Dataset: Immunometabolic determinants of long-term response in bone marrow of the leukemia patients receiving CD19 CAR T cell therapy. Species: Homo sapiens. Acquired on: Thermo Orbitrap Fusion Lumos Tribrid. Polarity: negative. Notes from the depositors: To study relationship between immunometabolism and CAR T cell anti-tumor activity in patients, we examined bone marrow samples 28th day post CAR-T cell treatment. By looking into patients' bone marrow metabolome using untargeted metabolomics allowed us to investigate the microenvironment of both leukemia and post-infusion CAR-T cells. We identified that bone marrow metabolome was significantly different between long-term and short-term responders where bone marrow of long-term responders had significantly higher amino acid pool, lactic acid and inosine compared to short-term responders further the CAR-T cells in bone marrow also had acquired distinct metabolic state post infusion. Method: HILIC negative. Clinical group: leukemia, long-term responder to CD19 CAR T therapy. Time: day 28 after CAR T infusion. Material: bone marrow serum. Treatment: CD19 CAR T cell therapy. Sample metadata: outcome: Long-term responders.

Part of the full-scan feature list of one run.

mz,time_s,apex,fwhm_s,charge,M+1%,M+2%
263.9399,72,8.5e4,5,-,-,-
433.2237,72,7.6e4,5,-,-,-
384.0472,72,7.3e4,3,-,-,-
254.9817,73,1.2e6,4,-,-,-
345.1014,73,3.9e5,5,1,21,-
415.3224,73,2.2e5,4,-,-,-
117.0557,73,1.1e5,16,-,-,-
163.0401,73,8.8e4,6,-,-,-
266.0178,74,1.2e6,4,2,23,-
119.0170,74,9.5e5,10,-,-,-
299.2592,74,7.4e5,3,1,19,-
295.2278,74,6.2e5,5,-,-,-
265.1454,74,4.2e5,5,-,-,-
82.9541,74,4.1e5,4,-,-,-
112.0153,74,3.8e5,10,-,-,-
235.1214,74,3.3e5,12,-,-,-
248.1115,74,3.0e5,5,-,-,-
273.0802,74,1.9e5,9,-,-,-
169.1234,74,1.9e5,5,-,-,-
84.9512,74,1.7e5,4,-,-,-
227.1653,74,1.2e5,13,-,-,-
166.0146,74,1.1e5,10,-,-,-
137.0608,74,1.0e5,4,-,-,-
72.9931,74,1.0e5,9,-,-,-
263.9497,74,8.5e4,7,-,-,-
259.0282,74,8.3e4,4,-,-,-
369.1742,74,1.5e6,6,1,22,-
313.1195,74,4.5e5,13,-,-,-
391.1798,74,3.9e5,3,-,-,-
352.2131,74,2.3e5,21,1,32,-
288.0089,74,2.1e5,7,-,-,-
285.2434,74,1.9e5,3,-,-,-
281.2567,74,1.6e5,8,-,-,-
292.1918,74,1.3e5,10,-,-,-
321.1345,74,1.3e5,3,-,-,-
247.1704,74,1.1e5,4,-,-,-
179.0349,74,1.0e5,3,-,-,-
279.2507,74,1.0e5,3,-,-,-
208.9761,74,9.7e4,5,-,-,-
171.0663,74,7.9e4,7,-,-,-
337.3114,74,7.8e4,3,-,-,-
269.2486,75,3.6e5,19,1,21,-
311.2957,75,1.9e5,18,-,-,-
263.1288,75,1.8e5,5,-,-,-
308.1377,75,1.2e5,6,-,-,-
98.0248,75,1.2e5,15,-,-,-
323.2227,75,8.7e4,3,-,-,-
284.0831,75,8.7e4,4,-,-,-
169.0870,75,7.3e4,12,-,-,-
93.0094,75,3.7e5,15,-,-,-
197.1547,75,2.1e5,5,-,-,-
299.1493,75,1.2e5,7,-,-,-
121.0444,75,9.9e4,17,-,-,-
379.2162,76,1.9e5,5,-,-,-
158.9447,76,1.0e5,5,-,-,-
226.1449,76,9.9e4,7,-,-,-
245.0670,76,9.7e4,3,-,-,-
201.1496,76,9.6e4,3,-,-,-
307.1916,76,9.4e4,3,-,-,-
297.2800,76,9.4e4,9,-,-,-
281.1321,76,9.1e4,4,-,-,-
290.1762,76,8.7e4,5,-,-,-
257.1759,76,8.6e4,11,-,-,-
122.0328,76,8.6e4,7,-,-,-
375.1847,76,5.7e5,6,1,19,-
145.0489,76,3.4e5,18,-,-,-
206.1550,76,1.2e5,68,-,-,-
558.4016,76,1.1e5,4,-,-,-
160.0404,76,9.7e4,10,-,-,-
235.9718,76,7.7e4,6,-,-,-
559.4728,77,1.3e6,4,1,40,-
383.1536,77,6.0e5,4,1,15,-
195.1390,77,4.6e5,5,-,-,-
561.4880,77,2.8e5,6,1,48,-
533.4574,77,2.3e5,3,-,-,-
469.3898,77,2.3e5,3,-,-,-
481.4265,77,1.2e5,5,-,-,-
165.0193,77,8.6e4,9,-,-,-
131.0349,77,7.6e4,14,-,-,-
411.3485,77,9.3e5,5,1,32,-
531.4420,77,6.5e5,4,1,38,-
505.4262,77,5.8e5,5,1,36,-
453.3952,77,3.6e5,3,1,45,-
515.4109,77,3.4e5,3,-,-,-
213.1132,77,3.2e5,3,-,-,-
341.1966,77,3.0e5,5,-,-,-
479.4106,77,2.4e5,6,-,-,-
497.3850,77,1.7e5,12,-,-,-
205.0354,77,1.3e5,9,-,-,-
126.9050,77,1.2e5,10,-,-,-
136.9912,77,9.9e4,9,-,-,-
291.9886,77,8.7e4,7,-,-,-
549.4529,78,1.5e6,5,1,39,-
477.3951,78,1.2e6,4,1,28,-
529.4266,78,1.2e6,3,1,33,-
555.4422,78,7.1e5,5,1,42,-
285.1245,78,7.0e5,2,-,-,-
112.9881,78,5.1e5,15,-,-,-
463.3799,78,4.5e5,5,1,26,-
182.9886,78,3.6e5,76,-,-,-
439.3799,78,3.5e5,3,-,-,-
527.4112,78,2.5e5,4,-,-,-
107.0502,78,1.6e5,4,-,-,-
297.2071,78,1.3e5,5,-,-,-
166.9936,78,1.1e5,10,-,-,-
171.0564,78,1.1e5,4,-,-,-
79.9573,78,1.0e5,6,-,-,-
280.1244,79,8.8e5,5,2,27,-
459.3485,79,8.7e5,5,1,41,-
437.3640,79,6.8e5,4,1,37,-
409.3328,79,4.3e5,8,-,-,-
199.0071,79,3.9e5,4,-,-,-
371.1898,79,3.8e5,9,-,-,-
512.3596,79,2.2e5,3,-,-,-
158.9118,79,1.8e5,25,-,-,-
638.4643,79,1.7e5,6,-,-,-
225.1132,79,1.5e5,6,-,-,-
489.3952,79,1.3e5,2,-,-,-
223.1341,79,1.2e5,10,-,-,-
499.3797,79,1.1e6,3,1,38,-
397.3327,79,4.8e5,6,1,34,-
138.0196,79,2.0e5,77,-,-,-
225.5714,79,1.4e5,3,-,-,-
487.3796,79,1.4e5,3,-,-,-
287.0032,79,1.1e5,20,-,-,-
94.9950,79,9.2e4,11,-,-,-
461.3642,80,1.1e6,3,1,25,-
547.4371,80,9.2e5,7,1,39,-
551.4681,80,6.2e5,6,1,47,-
571.4374,80,4.7e5,6,1,49,-
289.9924,80,4.6e5,223,-,-,-
469.3535,80,4.1e5,6,1,26,-
481.3901,80,2.3e5,8,-,-,-
366.0728,80,2.0e5,8,-,-,-
497.3644,80,1.7e5,3,-,-,-
383.3172,80,1.6e5,6,-,-,-
179.1078,80,1.5e5,5,-,-,-
536.3605,80,1.5e5,3,-,-,-
223.0977,80,1.5e6,3,-,-,-
471.3484,80,1.2e6,5,1,31,-
405.3014,80,1.2e6,7,1,31,-
579.4994,80,1.1e6,4,1,47,-
407.3172,80,7.6e5,6,1,30,-
395.3169,80,5.9e5,5,1,31,-
569.4775,80,4.9e5,4,1,35,-
413.3277,80,4.3e5,3,-,-,-
305.2157,80,3.5e5,13,-,-,-
581.5147,80,3.1e5,3,-,-,-
207.0121,80,2.2e5,3,-,-,-
484.3286,80,2.1e5,3,-,-,-
469.3328,80,1.9e5,5,-,-,-
313.2751,80,1.8e5,3,-,-,-
232.0595,80,1.8e5,3,-,-,-
587.4326,80,1.8e5,6,-,-,-
159.0646,80,1.7e5,17,-,-,-
351.1640,80,1.6e5,4,-,-,-
90.0278,80,1.1e5,5,-,-,-
377.2335,81,9.8e5,3,-,-,-
403.3585,81,8.9e5,3,1,31,-
425.3280,81,8.8e5,7,1,25,-
508.3282,81,6.1e5,4,1,29,-
385.1691,81,5.4e5,11,1,26,-
510.3438,81,4.5e5,4,-,-,-
291.1998,81,4.0e5,14,-,-,-
543.4056,81,3.6e5,3,1,38,-
277.1835,81,3.6e5,14,-,-,-
454.2816,81,3.3e5,4,-,-,-
381.3013,81,3.1e5,5,-,-,-
453.2322,81,2.5e5,4,-,-,-
160.9374,81,2.3e5,16,-,-,-
553.4837,81,2.2e5,4,-,-,-
288.0025,81,1.6e5,14,-,-,-
131.0599,81,1.1e5,11,-,-,-
490.3625,81,1.3e6,7,-,-,-
451.3434,81,1.2e6,6,1,31,-
453.3590,81,1.2e6,4,1,31,-
110.9758,81,1.0e6,6,-,-,-
397.1693,81,9.5e5,6,-,-,-
530.3702,81,6.9e5,4,-,-,-
388.2535,81,3.9e5,3,-,-,-
479.3745,81,3.8e5,4,-,-,-
477.3590,81,3.8e5,5,-,-,-
178.2952,81,3.3e5,6,-,-,-
413.2008,81,3.3e5,4,-,-,-
401.3428,81,2.9e5,12,-,-,-
347.2958,81,2.9e5,6,-,-,-
441.3017,81,2.4e5,4,-,-,-
495.3693,81,1.7e5,9,-,-,-
523.4365,82,1.1e6,7,1,32,-
449.3278,82,1.1e6,6,1,36,-
409.2964,82,9.1e5,6,-,-,-
589.4482,82,8.1e5,7,1,39,-
656.4757,82,7.9e5,4,1,47,-
658.4907,82,6.6e5,6,1,41,-
487.3432,82,6.3e5,7,1,38,-
411.3120,82,6.3e5,7,1,34,-
429.3015,82,5.8e5,4,-,-,-
602.4281,82,5.0e5,7,1,40,-
531.3705,82,4.6e5,8,1,38,-
415.2858,82,4.1e5,6,-,-,-
